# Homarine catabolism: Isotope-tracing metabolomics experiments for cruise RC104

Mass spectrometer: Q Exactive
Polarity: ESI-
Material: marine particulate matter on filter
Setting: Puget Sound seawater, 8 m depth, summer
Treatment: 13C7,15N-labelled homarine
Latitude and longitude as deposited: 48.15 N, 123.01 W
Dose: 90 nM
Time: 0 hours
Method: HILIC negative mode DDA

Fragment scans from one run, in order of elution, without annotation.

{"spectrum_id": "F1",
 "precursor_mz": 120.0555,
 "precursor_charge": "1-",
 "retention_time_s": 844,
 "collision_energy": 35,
 "MZ": [120.0556, 61.9872, 79.0290, 92.9857, 65.9974, 65.0133, 50.8974, 105.0322],
 "height": [100, 5, 3, 2, 2, 2, 2, 2]}

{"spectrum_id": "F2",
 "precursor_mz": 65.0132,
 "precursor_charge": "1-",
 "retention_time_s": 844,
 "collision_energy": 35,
 "MZ": [65.0133, 50.9259],
 "height": [100, 1]}

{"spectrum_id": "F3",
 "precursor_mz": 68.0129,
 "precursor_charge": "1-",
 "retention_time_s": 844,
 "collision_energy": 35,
 "MZ": [68.0130, 50.0024, 65.9973, 52.9790],
 "height": [100, 33, 2, 1]}

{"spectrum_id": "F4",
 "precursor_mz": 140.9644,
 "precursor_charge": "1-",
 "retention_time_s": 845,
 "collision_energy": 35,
 "MZ": [74.9925, 63.9612, 75.9932],
 "height": [100, 4, 2]}

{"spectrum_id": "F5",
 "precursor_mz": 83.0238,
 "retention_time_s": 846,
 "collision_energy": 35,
 "MZ": [83.0238, 56.0005, 65.9974, 63.9295],
 "height": [100, 1, 1, 1]}

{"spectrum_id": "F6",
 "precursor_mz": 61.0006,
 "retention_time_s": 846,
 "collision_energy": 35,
 "MZ": [60.9919],
 "height": [100]}

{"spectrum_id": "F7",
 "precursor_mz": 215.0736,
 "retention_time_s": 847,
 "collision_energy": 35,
 "MZ": [215.0736, 148.9609, 66.9648, 149.1155, 65.9570, 147.0998, 174.9404, 143.9998, 144.0079, 142.9964],
 "height": [100, 22, 22, 12, 12, 9, 6, 5, 5, 4]}

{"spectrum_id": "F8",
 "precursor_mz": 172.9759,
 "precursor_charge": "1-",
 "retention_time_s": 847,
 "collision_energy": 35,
 "MZ": [132.9832, 172.9760, 74.9925, 90.9701, 154.9464, 132.0556, 91.0290, 133.9840, 65.0132, 67.0289],
 "height": [100, 87, 50, 14, 14, 7, 4, 4, 3, 3]}

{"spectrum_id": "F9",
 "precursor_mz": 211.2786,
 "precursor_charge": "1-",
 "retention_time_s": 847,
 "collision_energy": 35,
 "MZ": [64.9690, 148.1121, 63.9612, 141.0005, 146.0965, 92.0493, 136.0427, 156.0115, 93.0333, 134.0270],
 "height": [100, 56, 51, 36, 33, 28, 21, 17, 4, 4]}

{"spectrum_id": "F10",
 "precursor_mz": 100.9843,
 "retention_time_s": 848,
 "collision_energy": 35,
 "MZ": [74.9926, 56.9946, 58.0286, 60.9919, 53.9687, 92.8853],
 "height": [100, 29, 24, 14, 9, 8]}

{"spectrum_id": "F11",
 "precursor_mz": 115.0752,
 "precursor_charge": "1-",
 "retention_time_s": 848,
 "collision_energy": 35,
 "MZ": [115.0752, 74.9925, 73.0395, 71.0490, 71.0126, 59.0127, 104.0389, 82.9150, 89.0133, 61.0216],
 "height": [100, 42, 17, 12, 9, 5, 5, 4, 4, 4]}

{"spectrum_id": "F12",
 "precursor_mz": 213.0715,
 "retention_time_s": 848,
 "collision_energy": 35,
 "MZ": [64.9690, 149.1155, 63.9612, 147.0998, 142.0042, 141.0005, 93.0527, 92.0494, 136.0427, 157.0152],
 "height": [100, 57, 46, 36, 21, 16, 16, 15, 12, 11]}

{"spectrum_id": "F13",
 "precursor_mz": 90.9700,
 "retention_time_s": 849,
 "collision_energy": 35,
 "MZ": [90.9701, 74.9895, 50.0024, 59.9662, 57.9878, 70.0235],
 "height": [100, 10, 3, 1, 1, 1]}

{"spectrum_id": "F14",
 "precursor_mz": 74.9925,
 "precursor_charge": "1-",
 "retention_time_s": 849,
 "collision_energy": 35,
 "MZ": [74.9926],
 "height": [100]}

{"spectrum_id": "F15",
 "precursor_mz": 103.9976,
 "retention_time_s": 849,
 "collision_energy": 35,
 "MZ": [60.0079, 63.9510, 87.0392, 60.9971],
 "height": [100, 29, 22, 19]}

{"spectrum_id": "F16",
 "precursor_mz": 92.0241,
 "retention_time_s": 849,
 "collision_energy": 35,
 "MZ": [65.0133, 92.0241, 50.0024, 75.9891, 52.9346],
 "height": [100, 73, 8, 2, 2]}

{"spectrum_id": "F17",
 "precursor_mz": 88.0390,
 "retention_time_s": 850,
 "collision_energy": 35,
 "MZ": [88.0391, 64.0884, 57.0846, 66.9430, 63.9291, 80.8985],
 "height": [100, 11, 11, 10, 10, 10]}

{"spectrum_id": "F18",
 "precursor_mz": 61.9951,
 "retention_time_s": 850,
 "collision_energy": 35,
 "MZ": [61.9871, 61.9952],
 "height": [100, 26]}

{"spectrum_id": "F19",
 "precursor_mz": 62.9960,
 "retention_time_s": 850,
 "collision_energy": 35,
 "MZ": [62.9961, 60.9919],
 "height": [100, 1]}

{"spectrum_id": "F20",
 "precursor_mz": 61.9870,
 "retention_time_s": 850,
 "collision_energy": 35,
 "MZ": [61.9871, 61.9952],
 "height": [100, 26]}

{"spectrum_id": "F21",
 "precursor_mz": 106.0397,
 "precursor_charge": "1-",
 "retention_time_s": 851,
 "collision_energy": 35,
 "MZ": [106.0399, 65.0133, 64.0181, 79.0290],
 "height": [100, 15, 12, 1]}

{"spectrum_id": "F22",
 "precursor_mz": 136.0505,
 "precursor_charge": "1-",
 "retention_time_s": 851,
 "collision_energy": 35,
 "MZ": [136.0509, 118.0402, 96.0317, 133.9839, 64.9691, 93.0332, 67.0290, 63.9610, 65.9973, 101.9041],
 "height": [100, 43, 37, 30, 27, 26, 26, 26, 24, 21]}

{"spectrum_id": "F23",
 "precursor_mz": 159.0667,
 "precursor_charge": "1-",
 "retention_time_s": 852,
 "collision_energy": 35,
 "MZ": [78.9176, 74.9925, 106.0399, 159.0667, 65.0133, 132.0556, 76.9901, 118.0400, 93.0527, 135.9816],
 "height": [100, 87, 59, 53, 41, 39, 30, 25, 19, 17]}

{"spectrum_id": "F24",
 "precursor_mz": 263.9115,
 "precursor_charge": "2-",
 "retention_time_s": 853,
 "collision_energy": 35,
 "MZ": [237.9322, 250.9224, 224.9424, 215.9371, 259.9273, 225.4431, 238.4338, 263.9128, 251.4230, 202.9472],
 "height": [100, 87, 83, 64, 61, 45, 45, 39, 36, 34]}

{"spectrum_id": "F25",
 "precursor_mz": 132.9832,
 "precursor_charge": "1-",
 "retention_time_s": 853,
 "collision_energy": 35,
 "MZ": [132.9833, 74.9926, 93.0001, 65.0132, 91.0289, 106.0399, 115.0024, 71.0126, 82.0398],
 "height": [100, 9, 3, 1, 1, 1, 1, 1, 1]}

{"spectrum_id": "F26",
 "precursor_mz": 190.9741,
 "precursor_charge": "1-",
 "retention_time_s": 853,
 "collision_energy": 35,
 "MZ": [190.9741, 164.9385, 150.9582, 90.9700, 132.9832, 74.9925],
 "height": [100, 7, 2, 2, 2, 1]}

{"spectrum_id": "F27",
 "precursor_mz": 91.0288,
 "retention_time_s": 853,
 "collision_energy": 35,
 "MZ": [91.0289, 74.9895, 50.0024, 53.0297, 59.9661, 69.0863],
 "height": [100, 84, 28, 7, 7, 6]}

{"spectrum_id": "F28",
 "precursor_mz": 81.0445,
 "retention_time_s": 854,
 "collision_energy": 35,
 "MZ": [81.0445, 65.0133, 64.0181, 78.9580, 73.0535, 69.9705],
 "height": [100, 18, 6, 2, 1, 1]}

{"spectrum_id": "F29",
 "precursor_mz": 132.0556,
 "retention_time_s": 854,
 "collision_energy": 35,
 "MZ": [91.0289, 132.0557, 67.0289, 105.0445, 74.9926, 81.0447, 65.0132, 64.0180, 58.0286, 93.0000],
 "height": [100, 90, 64, 26, 26, 21, 16, 6, 6, 6]}

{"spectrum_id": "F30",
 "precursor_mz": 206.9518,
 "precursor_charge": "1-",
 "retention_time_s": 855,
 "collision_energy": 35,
 "MZ": [206.9518, 132.9833, 74.9925, 188.9412, 148.9608],
 "height": [100, 6, 1, 1, 1]}

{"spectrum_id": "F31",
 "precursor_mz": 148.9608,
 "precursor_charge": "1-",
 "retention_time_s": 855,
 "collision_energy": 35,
 "MZ": [148.9609, 74.9926, 106.0398, 87.0074],
 "height": [100, 59, 2, 1]}

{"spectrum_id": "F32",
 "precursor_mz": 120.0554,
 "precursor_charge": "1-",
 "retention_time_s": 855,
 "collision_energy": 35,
 "MZ": [120.0556, 61.9871, 79.0290, 94.9917, 65.0133, 72.9589, 50.9876],
 "height": [100, 5, 4, 2, 2, 2, 1]}

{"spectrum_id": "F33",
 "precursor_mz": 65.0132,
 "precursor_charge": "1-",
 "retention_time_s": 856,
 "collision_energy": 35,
 "MZ": [65.0133, 64.0055, 64.9691, 63.9613],
 "height": [100, 2, 1, 1]}

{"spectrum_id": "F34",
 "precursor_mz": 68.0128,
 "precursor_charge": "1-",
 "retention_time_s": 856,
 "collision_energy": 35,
 "MZ": [68.0129, 50.0024, 65.9973],
 "height": [100, 43, 3]}

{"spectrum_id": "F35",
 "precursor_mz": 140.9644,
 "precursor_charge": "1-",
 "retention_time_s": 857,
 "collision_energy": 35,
 "MZ": [74.9926, 63.9612, 140.9646],
 "height": [100, 6, 2]}

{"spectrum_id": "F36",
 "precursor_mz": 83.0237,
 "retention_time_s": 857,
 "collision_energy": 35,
 "MZ": [83.0238, 68.0004, 65.0132],
 "height": [100, 1, 1]}

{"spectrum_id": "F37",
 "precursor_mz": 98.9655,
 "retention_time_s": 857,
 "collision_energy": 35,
 "MZ": [98.9629, 81.9519],
 "height": [100, 19]}

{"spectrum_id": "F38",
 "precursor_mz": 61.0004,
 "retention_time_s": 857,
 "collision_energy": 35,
 "MZ": [60.9919],
 "height": [100]}

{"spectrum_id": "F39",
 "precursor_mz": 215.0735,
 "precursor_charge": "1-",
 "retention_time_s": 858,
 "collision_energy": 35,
 "MZ": [215.0736, 66.9648, 148.9609, 149.1155, 65.9570, 147.0999, 174.9402, 143.9998, 144.0079, 93.0526],
 "height": [100, 23, 17, 13, 11, 10, 5, 5, 4, 4]}

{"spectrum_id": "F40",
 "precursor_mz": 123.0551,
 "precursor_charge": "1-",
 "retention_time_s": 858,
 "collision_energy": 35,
 "MZ": [123.0553, 81.0446, 82.0286, 58.0285, 65.0132, 82.0398, 64.0180, 113.1146, 95.0126],
 "height": [100, 94, 31, 22, 11, 10, 8, 7, 6]}

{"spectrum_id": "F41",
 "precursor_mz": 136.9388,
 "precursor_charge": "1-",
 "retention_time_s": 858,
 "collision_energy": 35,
 "MZ": [136.9390, 93.0333],
 "height": [100, 1]}

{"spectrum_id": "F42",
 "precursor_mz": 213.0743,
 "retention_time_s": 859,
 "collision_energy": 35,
 "MZ": [213.0780, 64.9691, 149.1156, 63.9612, 147.0999, 142.0041, 141.0006, 93.0527, 92.0494, 136.0427],
 "height": [100, 20, 11, 9, 7, 5, 3, 3, 3, 3]}

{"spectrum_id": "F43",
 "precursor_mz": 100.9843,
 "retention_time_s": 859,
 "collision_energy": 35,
 "MZ": [74.9926, 58.0286, 56.9946, 60.9918, 83.1080, 75.9373, 94.0735, 77.9668],
 "height": [100, 46, 37, 20, 14, 13, 13, 13]}

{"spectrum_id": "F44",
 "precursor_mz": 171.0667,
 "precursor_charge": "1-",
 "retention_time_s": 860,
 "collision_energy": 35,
 "MZ": [171.0667, 78.9578, 65.0132, 144.0557, 89.0132, 105.0445, 130.0400, 127.0754, 148.9608, 129.0448],
 "height": [100, 45, 41, 41, 22, 21, 19, 13, 12, 11]}

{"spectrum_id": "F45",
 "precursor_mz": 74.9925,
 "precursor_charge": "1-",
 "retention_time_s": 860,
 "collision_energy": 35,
 "MZ": [74.9926],
 "height": [100]}

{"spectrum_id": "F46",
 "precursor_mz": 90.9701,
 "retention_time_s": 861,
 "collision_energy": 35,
 "MZ": [90.9701, 74.9895, 50.0024, 60.9746],
 "height": [100, 12, 2, 1]}

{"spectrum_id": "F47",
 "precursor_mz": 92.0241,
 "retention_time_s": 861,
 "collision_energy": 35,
 "MZ": [65.0133, 92.0241, 50.0024, 80.8785, 62.0347],
 "height": [100, 57, 5, 2, 2]}

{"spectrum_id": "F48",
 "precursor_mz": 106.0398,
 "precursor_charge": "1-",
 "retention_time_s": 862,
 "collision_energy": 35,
 "MZ": [106.0398, 65.0133, 64.0180, 79.0289, 72.9260, 56.9831],
 "height": [100, 14, 9, 1, 1, 1]}

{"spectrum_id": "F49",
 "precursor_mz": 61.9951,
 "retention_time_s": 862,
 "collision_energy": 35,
 "MZ": [61.9871, 61.9952],
 "height": [100, 26]}

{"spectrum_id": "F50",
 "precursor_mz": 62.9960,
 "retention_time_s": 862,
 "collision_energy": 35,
 "MZ": [62.9961],
 "height": [100]}

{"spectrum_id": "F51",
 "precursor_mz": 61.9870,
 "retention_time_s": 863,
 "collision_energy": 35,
 "MZ": [61.9871, 61.9952],
 "height": [100, 26]}

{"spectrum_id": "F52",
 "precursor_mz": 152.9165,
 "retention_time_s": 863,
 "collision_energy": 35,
 "MZ": [152.9166],
 "height": [100]}

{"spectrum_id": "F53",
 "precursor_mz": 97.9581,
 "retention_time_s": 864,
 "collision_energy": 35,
 "MZ": [97.9583, 80.9555, 81.9519, 80.9599],
 "height": [100, 5, 2, 1]}

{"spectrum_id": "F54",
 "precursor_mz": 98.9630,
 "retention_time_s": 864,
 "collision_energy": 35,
 "MZ": [98.9629, 81.9519],
 "height": [100, 20]}

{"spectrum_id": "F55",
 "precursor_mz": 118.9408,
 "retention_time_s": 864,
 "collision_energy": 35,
 "MZ": [118.9409, 95.9510],
 "height": [100, 30]}

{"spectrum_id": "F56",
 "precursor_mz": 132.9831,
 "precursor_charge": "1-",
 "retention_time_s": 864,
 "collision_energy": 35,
 "MZ": [132.9832, 93.0001, 106.0398, 91.0288, 74.9925, 65.0132, 115.0024, 71.0126, 74.9895, 105.0446],
 "height": [100, 20, 9, 8, 7, 6, 6, 3, 3, 3]}

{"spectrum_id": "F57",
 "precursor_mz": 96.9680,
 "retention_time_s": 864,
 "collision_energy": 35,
 "MZ": [79.9561],
 "height": [100]}

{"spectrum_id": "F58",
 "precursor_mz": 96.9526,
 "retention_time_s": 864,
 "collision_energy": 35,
 "MZ": [79.9561],
 "height": [100]}

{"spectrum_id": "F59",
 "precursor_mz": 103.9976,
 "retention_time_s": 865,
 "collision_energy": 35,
 "MZ": [60.0079, 72.5128, 66.5934, 61.2387, 81.8234, 80.2298, 60.8258, 63.7992, 64.9308, 66.5122],
 "height": [100, 11, 10, 10, 9, 9, 9, 9, 9, 9]}

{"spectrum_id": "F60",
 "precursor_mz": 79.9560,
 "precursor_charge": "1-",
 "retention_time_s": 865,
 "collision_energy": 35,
 "MZ": [79.9562],
 "height": [100]}

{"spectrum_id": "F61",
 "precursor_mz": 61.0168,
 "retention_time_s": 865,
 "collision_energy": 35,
 "MZ": [60.9919],
 "height": [100]}

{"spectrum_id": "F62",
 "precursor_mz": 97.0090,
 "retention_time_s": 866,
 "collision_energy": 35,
 "MZ": [79.9561],
 "height": [100]}

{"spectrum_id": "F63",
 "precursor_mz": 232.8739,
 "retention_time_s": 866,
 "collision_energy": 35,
 "MZ": [152.9166, 232.8740, 96.9589, 170.9274],
 "height": [100, 50, 33, 9]}

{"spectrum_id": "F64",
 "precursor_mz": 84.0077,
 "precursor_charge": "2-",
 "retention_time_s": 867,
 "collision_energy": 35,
 "MZ": [68.3660, 110.0285, 153.6926, 80.2140, 58.1994, 162.0939, 110.3785, 126.4141, 79.2112, 74.7272],
 "height": [100, 93, 86, 85, 82, 81, 80, 80, 78, 76]}

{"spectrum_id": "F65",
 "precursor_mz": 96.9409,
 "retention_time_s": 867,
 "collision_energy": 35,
 "MZ": [79.9561],
 "height": [100]}

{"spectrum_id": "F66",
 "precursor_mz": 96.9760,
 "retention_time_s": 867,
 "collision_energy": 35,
 "MZ": [79.9561],
 "height": [100]}

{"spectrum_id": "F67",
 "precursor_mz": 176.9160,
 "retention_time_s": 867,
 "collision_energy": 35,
 "MZ": [96.9588, 176.9162, 136.9390],
 "height": [100, 4, 2]}

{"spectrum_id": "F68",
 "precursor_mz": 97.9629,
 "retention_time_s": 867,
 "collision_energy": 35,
 "MZ": [97.9628, 80.9555, 81.9519, 80.9599],
 "height": [100, 24, 7, 4]}

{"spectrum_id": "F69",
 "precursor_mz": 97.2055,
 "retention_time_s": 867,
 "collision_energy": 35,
 "MZ": [79.9561],
 "height": [100]}

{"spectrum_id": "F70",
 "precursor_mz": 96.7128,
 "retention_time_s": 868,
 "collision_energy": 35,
 "MZ": [79.9561],
 "height": [100]}

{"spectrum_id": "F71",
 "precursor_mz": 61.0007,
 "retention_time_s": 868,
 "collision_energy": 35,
 "MZ": [60.9919],
 "height": [100]}

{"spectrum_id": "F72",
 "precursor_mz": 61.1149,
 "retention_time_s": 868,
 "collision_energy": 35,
 "MZ": [60.9919],
 "height": [100]}

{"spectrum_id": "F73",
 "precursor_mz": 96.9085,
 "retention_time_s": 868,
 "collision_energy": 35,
 "MZ": [79.9561],
 "height": [100]}

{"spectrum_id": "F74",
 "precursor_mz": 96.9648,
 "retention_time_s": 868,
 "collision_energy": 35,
 "MZ": [79.9561],
 "height": [100]}

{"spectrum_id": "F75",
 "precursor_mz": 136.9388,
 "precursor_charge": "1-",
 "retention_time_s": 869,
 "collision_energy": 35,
 "MZ": [136.9390],
 "height": [100]}

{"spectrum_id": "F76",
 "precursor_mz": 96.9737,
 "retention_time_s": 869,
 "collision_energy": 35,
 "MZ": [79.9561],
 "height": [100]}

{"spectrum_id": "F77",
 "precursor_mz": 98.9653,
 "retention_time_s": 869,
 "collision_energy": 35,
 "MZ": [81.9519],
 "height": [100]}

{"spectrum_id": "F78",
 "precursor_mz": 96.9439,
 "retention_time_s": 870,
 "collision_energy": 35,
 "MZ": [79.9561],
 "height": [100]}

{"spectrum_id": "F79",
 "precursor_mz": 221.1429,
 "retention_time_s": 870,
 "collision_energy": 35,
 "MZ": [138.9365, 140.9323, 98.9547, 140.9403, 96.9588, 136.9389, 156.9471, 211.9112, 55.0342],
 "height": [100, 84, 21, 15, 7, 5, 3, 3, 3]}

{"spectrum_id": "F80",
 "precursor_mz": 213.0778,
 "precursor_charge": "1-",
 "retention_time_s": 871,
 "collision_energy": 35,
 "MZ": [213.0780, 64.9690, 149.1155, 63.9612, 147.0998, 142.0041, 93.0527, 92.0494, 141.0005, 136.0427],
 "height": [100, 21, 12, 10, 7, 4, 3, 3, 3, 3]}

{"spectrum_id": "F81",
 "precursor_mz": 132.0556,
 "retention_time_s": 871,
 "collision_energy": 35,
 "MZ": [91.0289, 132.0556, 67.0289, 105.0446, 81.0446, 65.0133, 93.0001, 101.0373, 66.0721, 74.9891],
 "height": [100, 81, 59, 29, 22, 16, 7, 6, 5, 4]}

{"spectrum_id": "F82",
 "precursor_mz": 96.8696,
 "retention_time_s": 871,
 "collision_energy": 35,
 "MZ": [79.9561],
 "height": [100]}

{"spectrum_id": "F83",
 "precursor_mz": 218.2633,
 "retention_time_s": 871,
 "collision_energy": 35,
 "MZ": [138.9362, 137.9397, 136.9390, 96.9589, 98.9547, 97.9582, 98.9629, 155.9504],
 "height": [100, 92, 39, 26, 18, 4, 3, 2]}

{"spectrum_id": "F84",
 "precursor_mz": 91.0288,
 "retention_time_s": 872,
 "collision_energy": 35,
 "MZ": [91.0289, 74.9895, 50.0024, 64.0180, 59.9661, 75.9609, 69.9080, 83.0129, 55.0013, 72.9921],
 "height": [100, 30, 25, 5, 5, 4, 2, 1, 1, 1]}

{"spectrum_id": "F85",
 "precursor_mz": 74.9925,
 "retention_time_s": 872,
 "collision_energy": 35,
 "MZ": [74.9925, 59.9661],
 "height": [100, 1]}

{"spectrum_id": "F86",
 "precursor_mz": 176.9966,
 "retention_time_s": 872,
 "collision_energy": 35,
 "MZ": [96.9589],
 "height": [100]}

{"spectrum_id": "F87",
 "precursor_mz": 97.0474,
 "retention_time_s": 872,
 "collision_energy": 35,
 "MZ": [79.9561],
 "height": [100]}

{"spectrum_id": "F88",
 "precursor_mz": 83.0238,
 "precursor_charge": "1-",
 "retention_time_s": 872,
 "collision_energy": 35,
 "MZ": [83.0238, 65.0133, 65.9972, 59.0535],
 "height": [100, 1, 1, 1]}

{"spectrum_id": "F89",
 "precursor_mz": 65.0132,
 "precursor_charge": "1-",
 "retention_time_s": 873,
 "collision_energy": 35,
 "MZ": [65.0133, 64.0055, 64.9690],
 "height": [100, 3, 1]}

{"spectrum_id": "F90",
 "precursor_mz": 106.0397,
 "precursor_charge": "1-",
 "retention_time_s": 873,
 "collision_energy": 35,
 "MZ": [106.0398, 65.0133, 64.0180, 79.0289, 59.9953, 84.0272, 91.0835, 61.9001],
 "height": [100, 15, 10, 1, 1, 1, 1, 1]}

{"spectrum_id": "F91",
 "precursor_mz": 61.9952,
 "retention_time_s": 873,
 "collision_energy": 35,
 "MZ": [61.9871, 61.9952],
 "height": [100, 36]}

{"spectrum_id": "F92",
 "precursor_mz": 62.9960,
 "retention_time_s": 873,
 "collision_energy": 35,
 "MZ": [62.9961],
 "height": [100]}

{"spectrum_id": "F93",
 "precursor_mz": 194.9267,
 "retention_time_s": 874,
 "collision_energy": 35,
 "MZ": [96.9589],
 "height": [100]}

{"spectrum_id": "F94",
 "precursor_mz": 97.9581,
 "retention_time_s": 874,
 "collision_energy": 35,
 "MZ": [97.9583, 80.9556, 81.9520],
 "height": [100, 4, 1]}

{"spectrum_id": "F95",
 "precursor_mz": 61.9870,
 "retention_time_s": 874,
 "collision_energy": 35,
 "MZ": [61.9871, 61.9952],
 "height": [100, 33]}

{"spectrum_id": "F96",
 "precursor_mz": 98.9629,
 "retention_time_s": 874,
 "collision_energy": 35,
 "MZ": [98.9629, 81.9519],
 "height": [100, 20]}

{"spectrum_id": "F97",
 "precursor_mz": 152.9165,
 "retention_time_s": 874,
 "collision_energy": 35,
 "MZ": [152.9167],
 "height": [100]}

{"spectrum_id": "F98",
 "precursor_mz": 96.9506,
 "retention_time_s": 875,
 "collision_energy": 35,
 "MZ": [79.9561],
 "height": [100]}

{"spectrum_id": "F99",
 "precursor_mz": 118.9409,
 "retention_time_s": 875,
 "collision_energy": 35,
 "MZ": [118.9409, 95.9510],
 "height": [100, 29]}

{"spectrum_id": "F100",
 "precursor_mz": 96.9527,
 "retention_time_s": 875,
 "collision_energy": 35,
 "MZ": [79.9561],
 "height": [100]}

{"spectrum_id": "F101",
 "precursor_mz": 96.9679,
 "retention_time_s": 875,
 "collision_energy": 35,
 "MZ": [79.9561],
 "height": [100]}

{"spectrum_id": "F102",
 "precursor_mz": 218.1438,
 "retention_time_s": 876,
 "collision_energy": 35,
 "MZ": [137.9397, 138.9363, 136.9390, 96.9588, 98.9547, 97.9582, 155.9503],
 "height": [100, 65, 29, 19, 11, 4, 2]}

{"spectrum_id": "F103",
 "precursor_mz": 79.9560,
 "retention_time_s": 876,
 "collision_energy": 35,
 "MZ": [79.9561],
 "height": [100]}

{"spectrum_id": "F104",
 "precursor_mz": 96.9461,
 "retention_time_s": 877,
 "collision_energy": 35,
 "MZ": [79.9561],
 "height": [100]}

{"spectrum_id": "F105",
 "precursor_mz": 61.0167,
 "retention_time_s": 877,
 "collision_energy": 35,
 "MZ": [60.9919],
 "height": [100]}

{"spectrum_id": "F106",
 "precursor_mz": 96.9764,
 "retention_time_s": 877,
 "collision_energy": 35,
 "MZ": [79.9561],
 "height": [100]}

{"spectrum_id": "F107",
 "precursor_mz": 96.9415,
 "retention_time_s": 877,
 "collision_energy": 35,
 "MZ": [79.9561],
 "height": [100]}

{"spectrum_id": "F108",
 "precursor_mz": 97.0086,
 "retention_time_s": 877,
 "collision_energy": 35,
 "MZ": [79.9561],
 "height": [100]}

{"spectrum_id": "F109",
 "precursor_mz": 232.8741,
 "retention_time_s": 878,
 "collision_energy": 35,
 "MZ": [152.9167, 232.8741, 96.9589, 170.9274],
 "height": [100, 50, 37, 9]}

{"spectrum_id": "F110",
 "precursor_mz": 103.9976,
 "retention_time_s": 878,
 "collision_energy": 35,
 "MZ": [60.0079, 54.8052, 61.7483, 66.8766, 51.6678, 95.0872, 89.6758],
 "height": [100, 9, 9, 9, 9, 9, 9]}

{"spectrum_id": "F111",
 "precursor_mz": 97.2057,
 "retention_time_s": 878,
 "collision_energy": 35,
 "MZ": [79.9561],
 "height": [100]}

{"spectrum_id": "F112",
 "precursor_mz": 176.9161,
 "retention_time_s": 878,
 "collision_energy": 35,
 "MZ": [96.9588, 176.9161],
 "height": [100, 4]}

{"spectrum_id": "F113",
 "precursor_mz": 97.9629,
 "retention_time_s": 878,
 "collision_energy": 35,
 "MZ": [97.9629, 80.9555, 81.9519],
 "height": [100, 23, 8]}

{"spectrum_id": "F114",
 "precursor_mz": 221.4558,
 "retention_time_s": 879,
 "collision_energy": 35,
 "MZ": [138.9364, 140.9322, 70.9979, 82.0555, 61.9170],
 "height": [100, 57, 16, 15, 13]}

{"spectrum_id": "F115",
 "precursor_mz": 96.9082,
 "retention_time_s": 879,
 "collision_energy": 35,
 "MZ": [79.9561],
 "height": [100]}

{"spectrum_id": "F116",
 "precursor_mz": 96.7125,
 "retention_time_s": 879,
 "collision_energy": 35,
 "MZ": [79.9561],
 "height": [100]}

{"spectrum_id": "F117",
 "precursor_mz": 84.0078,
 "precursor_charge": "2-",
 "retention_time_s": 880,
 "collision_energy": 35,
 "MZ": [123.6509, 57.0333, 70.8036, 56.7766, 96.0284, 58.8320, 63.7349, 134.6211, 69.2734, 53.5360],
 "height": [100, 90, 88, 85, 83, 80, 80, 79, 76, 76]}

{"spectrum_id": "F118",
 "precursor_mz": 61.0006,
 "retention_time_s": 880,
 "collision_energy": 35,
 "MZ": [60.9919],
 "height": [100]}
